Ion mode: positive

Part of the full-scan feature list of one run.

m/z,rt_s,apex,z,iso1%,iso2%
102.017,30,1.4e1,-,-,-
107.001,30,7.1e0,-,-,-
118.947,31,1.2e1,-,-,-
281.041,31,1.0e1,-,-,-
117.939,32,2.1e1,-,-,-
130.011,32,8.1e0,-,-,-
139.968,33,1.1e1,-,-,-
112.957,33,1.1e1,-,-,-
258.872,33,9.1e0,-,-,-
184.970,34,7.4e0,-,-,-
142.963,35,1.4e1,-,-,-
102.021,35,1.5e1,-,-,-
102.014,36,1.3e1,-,-,-
195.916,36,8.1e0,-,-,-
139.019,36,6.1e0,-,-,-
140.998,37,6.1e0,-,-,-
107.952,37,8.2e0,-,-,-
118.950,38,1.1e1,-,-,-
186.958,38,2.5e1,-,-,-
130.010,38,1.2e1,-,-,-
107.004,38,6.1e0,-,-,-
171.146,38,6.1e0,-,-,-
139.959,39,6.5e0,-,-,-
149.959,39,1.0e1,-,-,-
142.970,41,8.7e0,-,-,-
110.684,42,1.4e1,-,-,-
270.936,42,5.5e1,-,-,-
441.848,42,4.6e1,-,-,-
269.938,42,4.4e1,-,-,-
556.811,42,2.9e1,-,-,-
115.993,42,2.7e1,-,-,-
100.944,42,6.1e0,-,-,-
673.768,43,4.4e1,-,-,-
117.950,43,4.1e1,-,-,-
526.866,43,3.4e1,-,-,-
557.810,43,2.8e1,-,-,-
123.041,43,2.6e1,-,-,-
152.036,43,2.4e1,-,-,-
308.879,43,1.2e1,-,-,-
228.969,43,9.1e0,-,-,-
300.889,43,3.9e1,-,-,-
129.023,43,2.6e1,-,-,-
133.000,43,2.3e1,-,-,-
130.016,43,2.1e1,-,-,-
129.047,43,1.8e1,-,-,-
329.885,43,1.5e1,-,-,-
312.877,43,8.1e0,-,-,-
149.952,44,3.0e1,-,-,-
286.883,44,9.4e0,-,-,-
1183.361,46,5.2e1,-,-,-
1015.467,46,4.7e1,-,-,-
1199.343,46,3.9e1,-,-,-
1074.402,47,5.9e1,-,-,-
1118.392,47,5.5e1,-,-,-
1050.426,47,5.5e1,-,-,-
990.453,47,4.2e1,-,-,-
1368.238,47,5.9e1,-,-,-
360.812,47,4.8e1,-,-,-
1608.103,47,4.3e1,-,-,-
1226.282,47,3.6e1,-,-,-
1212.308,48,5.0e1,-,-,-
988.459,48,4.6e1,-,-,-
1240.311,48,4.3e1,-,-,-
120.069,51,4.3e1,-,-,-
149.064,51,5.2e1,-,-,-
169.060,52,1.6e1,-,-,-
118.087,53,3.9e1,-,-,-
252.967,53,1.6e1,-,-,-
295.055,55,5.5e1,-,-,-
427.064,56,5.8e1,-,-,-
161.091,56,5.5e1,-,-,-
324.038,56,5.3e1,-,-,-
696.160,56,4.6e1,-,-,-
491.145,56,4.6e1,-,-,-
115.041,56,3.0e1,-,-,-
189.037,56,2.4e1,-,-,-
1178.137,56,1.9e1,-,-,-
109.033,57,4.8e1,-,-,-
414.020,57,4.6e1,-,-,-
115.044,57,4.1e1,-,-,-
143.035,57,1.6e1,-,-,-
477.141,57,1.6e1,-,-,-
217.122,57,6.1e1,-,-,-
354.085,57,2.2e1,-,-,-
776.044,58,3.3e1,-,-,-
673.123,58,3.3e1,-,-,-
859.046,58,4.9e1,-,-,-
873.999,58,2.6e1,-,-,-
362.976,58,2.1e1,-,-,-
494.981,59,5.0e1,-,-,-
230.978,59,2.7e1,-,-,-
531.020,59,4.4e1,-,-,-
493.976,59,2.5e1,-,-,-
133.065,60,2.4e1,-,-,-
277.954,60,6.0e1,-,-,-
460.167,60,3.5e1,-,-,-
113.970,60,1.6e1,-,-,-
384.052,61,1.9e1,-,-,-
129.018,61,1.3e1,-,-,-
126.975,61,8.1e0,-,-,-
332.941,61,1.2e1,-,-,-
495.977,61,7.5e0,-,-,-
174.890,62,1.3e1,-,-,-
128.954,62,1.5e1,-,-,-
177.952,63,1.3e1,-,-,-
145.041,63,8.1e0,-,-,-
230.982,64,1.8e1,-,-,-
115.045,64,1.8e1,-,-,-
229.959,64,2.1e1,-,-,-
129.015,64,1.1e1,-,-,-
231.960,65,2.1e1,-,-,-
133.061,65,2.1e1,-,-,-
358.924,65,1.0e1,-,-,-
205.946,65,2.9e1,-,-,-
334.950,65,2.2e1,-,-,-
393.961,65,2.2e1,-,-,-
367.983,65,1.4e1,-,-,-
157.012,66,3.4e1,-,-,-
158.964,66,1.3e1,-,-,-
101.026,66,7.1e0,-,-,-
322.953,66,5.4e1,-,-,-
247.033,66,5.0e1,-,-,-
138.053,66,1.1e1,-,-,-
143.034,67,1.2e1,-,-,-
233.937,67,1.0e1,-,-,-
396.003,67,1.8e1,-,-,-
261.049,67,1.5e1,-,-,-
277.021,68,4.7e1,-,-,-
114.968,68,1.0e1,-,-,-
333.949,69,1.7e1,-,-,-
102.056,69,8.4e0,-,-,-
134.047,69,7.7e0,-,-,-
325.027,70,2.8e1,-,-,-
148.061,71,2.6e1,-,-,-
185.000,71,1.8e1,-,-,-
396.015,71,1.6e1,-,-,-
114.976,71,1.2e1,-,-,-
127.044,71,8.1e0,-,-,-
348.056,72,9.1e0,-,-,-
154.962,72,9.1e0,-,-,-
102.018,72,6.1e0,-,-,-
259.956,73,1.0e1,-,-,-
130.970,74,2.5e1,-,-,-
169.989,74,7.9e0,-,-,-
277.091,75,3.0e1,-,-,-
174.072,75,1.2e1,-,-,-
141.961,75,4.7e1,-,-,-
205.954,75,6.1e0,-,-,-
117.939,76,1.0e1,-,-,-
281.045,76,8.1e0,-,-,-
143.957,77,1.5e1,-,-,-
145.968,77,1.3e1,-,-,-
233.112,78,1.3e1,-,-,-
217.122,78,5.1e1,-,-,-
136.062,78,4.2e1,-,-,-
308.079,78,3.3e1,-,-,-
115.042,78,2.6e1,-,-,-
101.025,78,2.2e1,-,-,-
112.055,78,2.1e1,-,-,-
241.961,78,1.1e1,-,-,-
161.090,79,4.9e1,-,-,-
128.955,80,3.2e1,-,-,-
118.092,80,1.0e1,-,-,-
133.062,81,8.1e0,-,-,-
141.960,82,5.2e1,-,-,-
202.947,82,1.0e1,-,-,-
114.966,82,6.6e0,-,-,-
161.094,83,6.1e0,-,-,-
277.014,84,2.4e1,-,-,-
273.934,85,9.7e0,-,-,-
350.929,85,7.1e0,-,-,-
104.058,86,3.0e1,-,-,-
465.942,86,2.2e1,-,-,-
179.067,87,6.1e0,-,-,-
285.936,88,1.6e1,-,-,-
223.064,88,1.1e1,-,-,-
420.992,89,5.2e1,-,-,-
247.121,89,3.8e1,-,-,-
338.075,89,3.3e1,-,-,-
123.012,89,2.1e1,-,-,-
244.979,89,2.0e1,-,-,-
308.077,89,1.1e1,-,-,-
440.951,89,6.0e1,-,-,-
322.070,90,4.5e1,-,-,-
189.120,90,4.5e1,-,-,-
673.125,90,2.4e1,-,-,-
187.101,90,2.2e1,-,-,-
175.020,90,3.6e1,-,-,-
229.148,90,3.4e1,-,-,-
201.954,90,3.2e1,-,-,-
116.075,90,8.7e0,-,-,-
147.031,91,3.5e1,-,-,-
281.048,91,1.2e1,-,-,-
175.108,91,1.5e1,-,-,-
336.933,91,8.4e0,-,-,-
166.065,92,7.1e0,-,-,-
158.002,93,1.5e1,-,-,-
348.052,93,1.4e1,-,-,-
102.013,93,6.9e0,-,-,-
153.037,93,1.4e1,-,-,-
130.008,93,1.0e1,-,-,-
130.971,94,3.6e1,-,-,-
114.978,94,9.1e0,-,-,-
128.953,94,2.7e1,-,-,-
256.121,95,2.0e1,-,-,-
186.956,95,1.2e1,-,-,-
113.967,95,3.7e1,-,-,-
130.053,96,4.1e1,-,-,-
104.108,96,9.1e0,-,-,-
228.964,97,3.8e1,-,-,-
229.147,97,9.1e0,-,-,-
130.968,97,3.3e1,-,-,-
213.965,97,8.8e0,-,-,-
228.005,98,7.1e0,-,-,-
148.064,98,6.1e0,-,-,-
166.062,99,2.4e1,-,-,-
114.976,99,1.3e1,-,-,-
202.953,99,7.1e0,-,-,-
127.051,99,6.1e0,-,-,-
107.951,99,6.1e0,-,-,-
104.115,99,9.1e0,-,-,-
121.068,100,1.7e1,-,-,-
102.015,101,9.1e0,-,-,-
142.964,102,6.1e0,-,-,-
130.011,103,7.1e0,-,-,-
128.956,104,2.2e1,-,-,-
135.943,104,8.1e0,-,-,-
143.959,105,2.0e1,-,-,-
112.962,105,9.8e0,-,-,-
113.970,105,3.3e1,-,-,-
643.121,105,1.7e1,-,-,-
118.943,105,9.3e0,-,-,-
128.952,106,3.4e1,-,-,-
186.955,106,1.9e1,-,-,-
190.068,106,1.3e1,-,-,-
118.948,106,9.1e0,-,-,-
107.950,106,6.1e0,-,-,-
117.938,107,1.9e1,-,-,-
158.959,107,4.6e1,-,-,-
158.001,107,1.7e1,-,-,-
135.950,107,1.3e1,-,-,-
385.057,108,1.0e1,-,-,-
154.967,108,6.9e0,-,-,-
229.149,112,3.0e1,-,-,-
128.957,112,2.7e1,-,-,-
119.052,113,3.3e1,-,-,-
217.947,113,3.2e1,-,-,-
667.015,113,2.0e1,-,-,-
535.136,113,8.1e0,-,-,-
355.057,113,4.7e1,-,-,-
189.954,113,3.0e1,-,-,-
538.096,113,1.6e1,-,-,-
113.965,114,4.4e1,-,-,-
269.153,114,4.3e1,-,-,-
152.058,114,4.2e1,-,-,-
213.970,114,3.1e1,-,-,-
241.143,114,2.3e1,-,-,-
219.122,114,2.1e1,-,-,-
111.979,114,6.9e0,-,-,-
130.971,115,3.7e1,-,-,-
241.148,115,3.3e1,-,-,-
114.977,115,1.1e1,-,-,-
113.968,115,4.7e1,-,-,-
170.039,116,2.4e1,-,-,-
145.930,116,1.1e1,-,-,-
156.970,116,7.1e0,-,-,-
112.965,117,1.1e1,-,-,-
195.915,118,7.1e0,-,-,-
202.948,119,8.1e0,-,-,-
130.045,119,7.1e0,-,-,-
130.012,120,1.3e1,-,-,-
128.954,120,3.6e1,-,-,-
143.960,120,8.3e0,-,-,-
233.145,121,2.4e1,-,-,-
158.003,122,2.1e1,-,-,-
133.107,123,5.9e1,-,-,-
117.944,123,1.0e1,-,-,-
111.019,124,1.2e1,-,-,-
182.951,124,6.7e0,-,-,-
261.035,125,8.9e0,-,-,-
100.511,125,6.5e0,-,-,-
139.961,126,8.1e0,-,-,-
159.963,127,8.1e0,-,-,-
246.137,127,1.2e1,-,-,-
141.961,128,5.9e1,-,-,-
130.972,128,3.4e1,-,-,-
114.976,128,1.4e1,-,-,-
317.166,128,7.1e0,-,-,-
268.092,129,1.3e1,-,-,-
186.956,131,2.1e1,-,-,-
481.070,131,1.7e1,-,-,-
114.971,132,1.6e1,-,-,-
115.967,132,7.3e0,-,-,-
111.984,133,8.1e0,-,-,-
149.954,133,8.1e0,-,-,-
269.106,134,1.9e1,-,-,-
110.021,134,7.1e0,-,-,-
112.019,134,6.7e0,-,-,-
111.976,135,1.1e1,-,-,-
130.968,136,4.8e1,-,-,-
111.992,139,7.1e0,-,-,-
388.194,140,2.4e1,1,21,-
158.004,141,3.1e1,-,-,-
126.967,141,7.6e0,-,-,-
159.963,141,7.1e0,-,-,-
128.954,142,4.9e1,-,-,-
215.134,142,1.3e1,-,-,-
130.011,143,1.2e1,-,-,-
182.960,143,1.1e1,-,-,-
114.978,143,1.2e1,-,-,-
158.002,145,3.4e1,-,-,-
186.955,145,2.9e1,-,-,-
111.024,145,1.3e1,-,-,-
112.020,146,6.6e0,-,-,-
305.111,146,2.4e1,-,-,-
102.016,147,1.6e1,-,-,-
169.046,147,2.4e1,-,-,-
111.021,147,1.5e1,-,-,-
155.006,149,6.1e0,-,-,-
241.874,149,7.1e0,-,-,-
149.029,150,6.1e0,-,-,-
141.958,150,4.5e1,-,-,-
113.968,151,5.9e1,-,-,-
130.006,152,1.5e1,-,-,-
158.005,152,3.2e1,-,-,-
107.052,153,1.3e1,-,-,-
131.052,153,4.8e1,-,-,-
143.958,154,9.1e0,-,-,-
338.079,156,1.8e1,-,-,-
112.958,156,1.0e1,-,-,-
112.019,156,8.6e0,-,-,-
186.957,156,2.1e1,-,-,-
113.967,157,5.8e1,-,-,-
434.130,157,3.4e1,-,-,-
154.972,157,6.1e0,-,-,-
202.950,157,7.1e0,-,-,-
114.977,158,9.2e0,-,-,-
142.965,158,6.1e0,-,-,-
236.941,158,8.1e0,-,-,-
404.109,159,1.5e1,-,-,-
384.084,159,2.4e1,-,-,-
355.067,159,9.1e0,-,-,-
281.137,161,5.7e1,-,-,-
110.022,161,8.1e0,-,-,-
111.023,161,2.1e1,-,-,-
149.950,161,8.1e0,-,-,-
116.977,162,1.0e1,-,-,-
112.015,162,8.6e0,-,-,-
126.969,162,6.1e0,-,-,-
143.956,162,9.1e0,-,-,-
404.125,163,3.4e1,-,-,-
202.105,163,2.3e1,-,-,-
308.076,163,2.9e1,-,-,-
173.128,164,1.6e1,-,-,-
117.940,164,9.1e0,-,-,-
158.000,165,3.5e1,-,-,-
114.973,165,1.5e1,-,-,-
110.023,165,9.1e0,-,-,-
177.051,165,8.1e0,-,-,-
247.106,165,9.1e0,-,-,-
128.953,167,4.1e1,-,-,-
102.016,167,1.3e1,-,-,-
112.960,168,1.4e1,-,-,-
130.969,169,4.9e1,-,-,-
102.018,170,1.9e1,-,-,-
111.984,170,1.0e1,-,-,-
117.940,172,9.1e0,-,-,-
189.120,173,2.0e1,-,-,-
115.968,173,1.0e1,-,-,-
156.968,174,8.1e0,-,-,-
128.957,174,4.7e1,-,-,-
158.003,175,4.5e1,-,-,-
342.197,176,3.8e1,-,-,-
168.061,177,1.8e1,-,-,-
128.954,177,4.3e1,-,-,-
110.024,177,1.3e1,-,-,-
142.960,178,6.1e0,-,-,-
114.972,179,1.4e1,-,-,-
130.967,181,4.6e1,-,-,-
146.060,181,6.4e0,-,-,-
159.966,182,9.1e0,-,-,-
111.025,182,2.3e1,-,-,-
126.962,182,7.1e0,-,-,-
158.001,184,3.7e1,-,-,-
186.953,184,2.6e1,-,-,-
110.021,185,9.1e0,-,-,-
171.993,185,9.1e0,-,-,-
117.946,185,9.1e0,-,-,-
182.954,186,7.1e0,-,-,-
141.958,187,3.8e1,-,-,-
229.149,187,3.6e1,-,-,-
141.962,187,4.7e1,-,-,-
128.953,188,4.3e1,-,-,-
113.967,188,5.5e1,-,-,-
158.005,188,3.2e1,-,-,-
117.937,188,9.1e0,-,-,-
143.040,188,7.1e0,-,-,-
130.968,189,4.9e1,1,10,-
102.018,189,1.8e1,-,-,-
110.022,190,1.1e1,-,-,-
